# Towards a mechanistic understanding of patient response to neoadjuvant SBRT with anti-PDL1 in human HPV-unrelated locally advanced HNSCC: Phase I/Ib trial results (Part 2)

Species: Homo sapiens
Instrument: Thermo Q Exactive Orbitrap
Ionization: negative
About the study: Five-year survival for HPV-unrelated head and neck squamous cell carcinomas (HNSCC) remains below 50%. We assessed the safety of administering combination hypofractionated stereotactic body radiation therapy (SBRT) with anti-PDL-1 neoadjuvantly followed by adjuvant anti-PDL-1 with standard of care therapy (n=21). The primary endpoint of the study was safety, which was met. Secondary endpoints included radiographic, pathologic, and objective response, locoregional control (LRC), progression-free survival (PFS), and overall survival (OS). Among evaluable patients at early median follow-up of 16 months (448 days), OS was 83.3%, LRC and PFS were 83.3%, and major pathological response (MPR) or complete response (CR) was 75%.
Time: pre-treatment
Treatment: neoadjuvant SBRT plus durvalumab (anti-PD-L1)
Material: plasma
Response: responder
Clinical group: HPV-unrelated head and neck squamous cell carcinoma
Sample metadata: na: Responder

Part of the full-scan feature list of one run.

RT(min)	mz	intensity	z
0.38	174.955	1.2e6	1
0.38	188.971	7.4e5	1
0.38	146.960	4.6e5	-
0.38	202.987	3.8e5	1
0.54	231.457	3.1e5	-
0.55	219.011	5.6e5	-
0.55	229.958	2.4e5	-
0.56	440.961	4.7e5	-
0.57	439.964	1.3e6	-
0.58	308.955	4.8e5	-
0.58	88.010	3.0e5	-
0.58	435.958	2.6e6	1
0.58	202.998	1.9e6	2
0.58	306.960	1.5e6	-
0.58	246.939	1.4e6	-
0.58	438.966	1.3e6	-
0.58	202.948	1.2e6	-
0.58	307.958	1.1e6	-
0.58	292.945	9.9e5	-
0.58	293.942	9.6e5	-
0.58	128.010	8.0e5	-
0.58	203.947	6.5e5	-
0.58	243.931	6.3e5	-
0.58	100.998	5.4e5	-
0.58	232.988	4.5e5	-
0.58	190.801	3.9e5	-
0.58	247.937	2.4e5	-
0.58	447.958	2.2e5	-
0.59	85.028	2.9e6	-
0.59	630.993	2.5e6	1
0.59	405.028	1.8e6	1
0.59	391.032	1.7e6	1
0.59	95.005	1.5e6	-
0.59	238.833	1.1e6	-
0.59	199.941	9.5e5	-
0.59	407.004	5.9e5	-
0.59	390.036	4.9e5	-
0.59	627.984	4.0e5	-
0.59	204.944	3.7e5	-
0.59	290.944	3.4e5	-
0.59	628.992	3.1e5	-
0.59	244.938	3.0e5	-
0.59	87.007	1.3e7	1
0.59	217.475	4.7e6	-
0.59	84.020	1.5e6	1
0.59	194.026	1.0e6	-
0.59	217.976	6.0e5	-
0.59	261.942	5.9e5	-
0.59	191.238	5.6e5	-
0.59	248.934	5.3e5	-
0.59	73.028	4.9e5	-
0.59	190.798	4.4e5	-
0.59	538.930	3.9e5	-
0.59	184.954	2.9e5	-
0.59	352.997	2.7e5	-
0.59	155.950	2.6e5	-
0.59	216.478	2.6e5	-
0.59	175.952	2.3e5	-
0.59	98.963	2.3e5	-
0.60	191.019	1.0e9	1
0.60	96.959	1.5e7	-
0.60	112.936	1.8e6	-
0.60	194.926	7.8e5	-
0.60	536.933	7.8e5	-
0.60	518.960	5.7e5	-
0.60	98.954	5.5e5	-
0.60	310.969	5.4e5	-
0.60	383.046	5.4e5	-
0.60	130.997	5.3e5	-
0.60	537.932	5.2e5	-
0.60	101.023	4.7e5	-
0.60	207.015	4.5e5	-
0.60	348.000	4.4e5	-
0.60	533.925	3.3e5	1
0.60	406.992	2.9e5	-
0.60	294.939	4.5e5	-
0.60	230.030	3.4e5	-
0.60	344.906	2.1e5	-
0.61	111.007	4.1e7	1
0.61	173.008	1.5e7	1
0.61	147.029	4.2e6	1
0.61	85.028	3.5e6	1
0.61	84.020	1.3e6	1
0.61	154.997	1.0e6	-
0.61	191.238	5.1e5	-
0.61	129.018	8.6e6	1
0.61	613.020	4.5e6	1
0.61	597.042	2.4e6	1
0.61	205.035	1.2e6	-
0.61	209.993	8.5e5	-
0.61	133.013	7.1e5	-
0.61	260.992	3.3e5	-
0.62	288.987	5.6e6	1
0.62	274.972	4.1e6	1
0.62	168.998	2.7e6	-
0.62	273.010	2.6e6	1
0.62	405.015	2.2e6	1
0.62	184.976	1.7e6	-
0.62	258.994	1.7e6	-
0.62	154.982	9.6e5	-
0.62	170.960	8.2e5	-
0.62	126.987	7.0e5	-
0.62	230.982	5.0e5	-
0.62	142.965	4.7e5	-
0.62	244.998	3.9e5	-
0.62	170.996	3.8e5	-
0.62	420.993	3.6e6	1
0.62	246.977	1.3e6	-
0.62	228.966	5.4e5	-
0.62	202.987	4.0e5	-
0.62	217.002	2.4e5	-
0.63	96.968	1.6e7	-
0.63	248.978	4.1e6	-
0.63	264.943	2.9e6	-
0.63	78.957	2.8e6	-
0.63	134.893	2.1e6	-
0.63	146.865	1.7e6	-
0.63	144.868	1.6e6	-
0.63	146.045	1.5e6	-
0.63	195.050	7.3e5	-
0.63	282.916	6.2e5	-
0.63	136.890	5.8e5	-
0.63	274.104	3.4e5	-
0.63	135.893	2.9e5	-
0.63	270.960	3.3e6	-
0.63	130.888	2.2e6	-
0.63	128.891	2.1e6	-
0.63	213.001	2.1e6	-
0.63	197.807	2.0e6	-
0.63	132.945	1.7e6	-
0.63	160.841	1.6e6	-
0.63	195.810	1.5e6	-
0.63	162.838	1.4e6	-
0.63	162.841	1.3e6	-
0.63	328.919	1.1e6	-
0.63	132.885	1.1e6	-
0.63	164.838	1.1e6	-
0.63	163.839	1.0e6	-
0.63	212.886	1.0e6	-
0.63	272.957	1.0e6	-
0.63	165.836	9.8e5	-
0.63	199.804	9.7e5	-
0.63	330.916	7.6e5	-
0.63	135.029	6.4e5	-
0.63	196.842	5.2e5	-
0.63	239.016	4.5e5	-
0.63	386.877	4.3e5	-
0.63	167.833	3.4e5	-
0.63	198.839	3.3e5	-
0.63	296.038	3.2e5	-
0.64	92.926	4.6e7	-
0.64	94.924	3.1e7	-
0.64	268.801	1.2e7	-
0.64	270.798	7.7e6	-
0.64	266.804	7.4e6	-
0.64	96.921	5.2e6	-
0.64	150.885	4.6e6	-
0.64	152.883	4.5e6	-
0.64	288.778	3.5e6	-
0.64	175.024	3.4e6	1
0.64	326.759	3.1e6	-
0.64	210.842	3.0e6	-
0.64	208.845	2.4e6	-
0.64	272.795	2.4e6	-
0.64	212.839	1.6e6	-
0.64	154.880	1.4e6	-
0.64	290.775	1.1e6	-
0.64	234.868	4.3e5	-
0.64	236.865	2.5e5	-
0.64	145.049	1.0e7	1
0.64	138.874	4.1e6	-
0.64	136.876	3.3e6	-
0.64	278.830	2.3e6	-
0.64	276.832	1.8e6	-
0.64	292.845	1.1e6	-
0.64	280.827	1.1e6	-
0.64	218.873	7.7e5	-
0.64	220.870	7.0e5	-
0.64	226.987	2.1e5	-
0.65	89.023	4.6e7	1
0.65	80.915	2.1e7	-
0.65	78.917	1.9e7	-
0.65	116.971	9.5e6	1
0.65	102.955	9.4e6	-
0.65	146.982	7.0e6	-
0.65	104.952	3.2e6	-
0.65	157.011	3.1e6	-
0.65	148.979	2.1e6	-
0.65	128.034	9.5e5	-
0.65	302.874	9.3e5	-
0.65	300.877	9.1e5	-
0.65	324.921	8.6e5	-
0.65	242.918	7.7e5	-
0.65	203.020	7.2e5	-
0.65	286.861	7.1e5	-
0.65	314.893	6.9e5	-
0.65	338.937	6.2e5	-
0.65	310.906	5.7e5	-
0.65	244.915	5.4e5	-
0.65	326.918	5.3e5	-
0.65	160.914	5.2e5	-
0.65	256.934	5.1e5	-
0.65	228.902	4.8e5	-
0.65	312.903	4.1e5	-
0.65	148.903	3.6e5	-
0.65	162.911	3.5e5	-
0.65	230.899	2.9e5	-
0.65	162.919	2.9e5	-
0.65	392.909	2.8e5	-
0.65	176.927	2.5e5	-
0.65	205.017	2.2e5	-
0.66	171.026	2.8e6	1
0.66	269.088	1.4e6	1
0.66	266.963	1.0e6	-
0.66	280.978	9.1e5	-
0.66	334.950	7.8e5	-
0.66	198.975	6.0e5	-
0.66	184.959	6.0e5	-
0.66	252.947	5.2e5	-
0.66	406.925	3.6e5	-
0.66	340.934	3.4e5	-
0.66	320.934	3.3e5	-
0.66	321.018	2.8e5	-
0.66	253.030	2.7e5	-
0.66	282.975	2.7e5	-
0.66	235.019	2.4e5	-
0.66	164.956	2.3e5	-
0.66	167.020	2.5e7	1
0.66	215.032	1.5e7	1
0.66	145.061	5.0e6	1
0.66	87.007	4.1e6	1
0.66	348.966	1.2e6	-
0.66	362.982	8.8e5	-
0.66	124.006	8.0e5	-
0.66	258.982	6.8e5	-
0.66	213.049	6.6e5	-
0.66	430.969	6.6e5	-
0.66	260.980	6.5e5	-
0.66	118.050	6.3e5	-
0.66	280.989	5.5e5	-
0.66	74.023	5.1e5	-
0.66	444.984	4.8e5	-
0.66	416.953	4.8e5	-
0.66	156.027	4.8e5	-
0.66	512.972	4.6e5	-
0.66	213.016	4.2e5	-
0.66	170.042	4.1e5	-
0.66	350.963	3.6e5	-
0.66	169.011	3.6e5	-
0.66	498.956	3.2e5	-
0.66	364.978	3.1e5	-
0.66	131.081	2.9e5	-
0.66	104.034	2.7e5	-
0.66	335.033	2.7e5	-
0.66	186.037	2.5e5	-
0.66	526.988	2.4e5	-
0.66	403.021	2.2e5	-
0.66	417.037	2.2e5	-
0.66	174.087	2.2e5	-
0.66	402.938	2.1e5	-
0.67	141.016	4.0e7	1
0.67	179.055	1.8e7	1
0.67	103.039	6.9e6	1
0.67	291.007	4.5e6	1
0.67	225.061	4.3e6	1
0.67	305.023	4.2e6	1
0.67	223.019	4.1e6	1
0.67	373.010	3.7e6	1
0.67	209.004	3.4e6	1
0.67	101.023	3.3e6	1
0.67	119.034	3.0e6	-
0.67	161.044	2.8e6	-
0.67	113.023	2.7e6	-
0.67	276.991	2.5e6	-
0.67	71.012	2.5e6	-
0.67	358.995	2.5e6	1
0.67	387.026	2.4e6	1
0.67	143.034	1.9e6	1
0.67	455.013	1.8e6	1
0.67	239.077	1.7e6	-
0.67	194.988	1.6e6	-
0.67	88.039	1.1e6	-
0.67	469.029	1.1e6	-
0.67	344.979	1.1e6	-
0.67	262.976	1.0e6	-
0.67	523.001	9.6e5	-
0.67	537.016	9.6e5	1
0.67	131.034	8.2e5	-
0.67	426.982	7.9e5	-
0.67	185.042	7.4e5	-
0.67	359.119	6.5e5	-
0.67	295.004	6.4e5	1
0.67	321.080	6.2e5	-
0.67	177.039	6.2e5	-
0.67	508.985	6.1e5	-
0.67	605.004	5.3e5	-
0.67	551.032	5.0e5	-
0.67	619.020	4.9e5	-
0.67	149.044	4.8e5	-
0.67	249.024	4.3e5	-
0.67	115.050	4.2e5	-
0.67	590.988	4.2e5	-
0.67	307.064	4.0e5	-
0.67	180.972	3.8e5	-
0.67	283.103	3.7e5	-
0.67	168.017	3.7e5	-
0.67	235.008	3.5e5	-
0.67	687.007	3.4e5	-
0.67	412.966	3.2e5	-
0.67	672.992	3.0e5	-
0.67	494.970	2.9e5	-
0.67	576.972	2.3e5	-
0.67	633.035	2.2e5	-
0.67	95.012	2.1e5	-
0.67	154.061	6.9e5	-
0.68	114.055	2.4e6	-
0.68	196.058	5.3e5	-
0.68	182.042	5.1e5	-
0.68	126.903	7.6e8	-
0.68	440.860	8.3e7	1
0.68	568.772	7.9e7	1
0.68	203.092	4.1e7	1
0.68	526.761	1.9e7	1
0.68	458.871	9.1e6	1
0.68	586.783	7.1e6	1
0.68	276.799	5.4e6	-
0.68	116.070	4.0e6	1
0.68	129.054	4.0e6	1
0.68	612.762	3.0e6	1
0.68	83.049	2.1e6	-
0.68	180.066	2.0e6	1
0.68	115.039	1.9e6	1
0.68	271.080	1.6e6	1
0.68	197.031	1.5e6	-
0.68	117.054	1.3e6	-
0.68	223.082	1.2e6	-
0.68	194.891	9.9e5	-
0.68	670.721	9.0e5	1
0.68	486.865	8.2e5	-
0.68	184.058	8.2e5	-
0.68	209.066	7.4e5	-
0.68	634.744	6.9e5	1
0.68	224.061	6.2e5	-
0.68	400.865	6.1e5	-
0.68	462.841	5.5e5	-
0.68	751.823	4.9e5	-
0.68	112.050	4.7e5	-
0.68	121.028	4.5e5	-
0.68	255.087	4.5e5	-
0.68	188.985	3.7e5	-
0.68	468.855	3.4e5	-
0.68	163.060	3.3e5	-
0.68	197.042	3.0e5	-
0.68	100.021	2.8e5	-
0.68	243.062	2.8e5	-
0.68	99.007	2.6e5	-
0.68	383.156	2.6e5	-
0.68	296.135	2.5e5	-
0.68	81.033	2.5e5	-
0.68	246.074	2.4e5	-
0.69	398.849	1.8e7	1
0.69	680.750	1.7e7	1
0.69	694.765	1.5e7	1
0.69	312.948	8.4e6	1
0.69	472.886	4.4e6	1
0.69	130.086	3.4e6	1
0.69	285.095	1.4e6	1
0.69	198.074	1.1e6	-
0.69	208.907	1.0e6	-
0.69	776.769	6.4e5	-
0.69	212.002	5.6e5	-
0.69	481.886	5.5e5	1
0.69	590.754	4.9e5	-
0.69	838.844	4.8e5	-
0.69	238.077	4.6e5	-
0.69	212.090	4.1e5	-
0.69	131.070	3.9e5	-
0.69	165.031	2.9e5	-
0.69	650.775	2.9e5	-
0.69	172.990	2.9e5	-
0.69	263.103	2.5e5	-
0.69	148.042	2.5e5	-
0.69	765.839	2.4e5	-
0.69	636.760	2.3e5	-
0.69	762.753	8.7e5	-
0.69	164.071	8.1e5	-
0.70	880.753	2.5e5	-
0.71	305.023	2.0e6	-
0.73	619.020	2.8e5	1
0.73	291.007	2.8e6	-
0.73	276.992	2.3e6	1
0.73	358.995	2.2e6	-
0.73	373.010	2.1e6	-
0.73	344.979	1.7e6	1
0.73	262.976	1.6e6	1
0.73	194.988	1.2e6	1
0.73	440.998	1.2e6	1
0.73	387.026	1.1e6	-
0.73	455.013	1.0e6	1
0.73	426.982	1.0e6	1
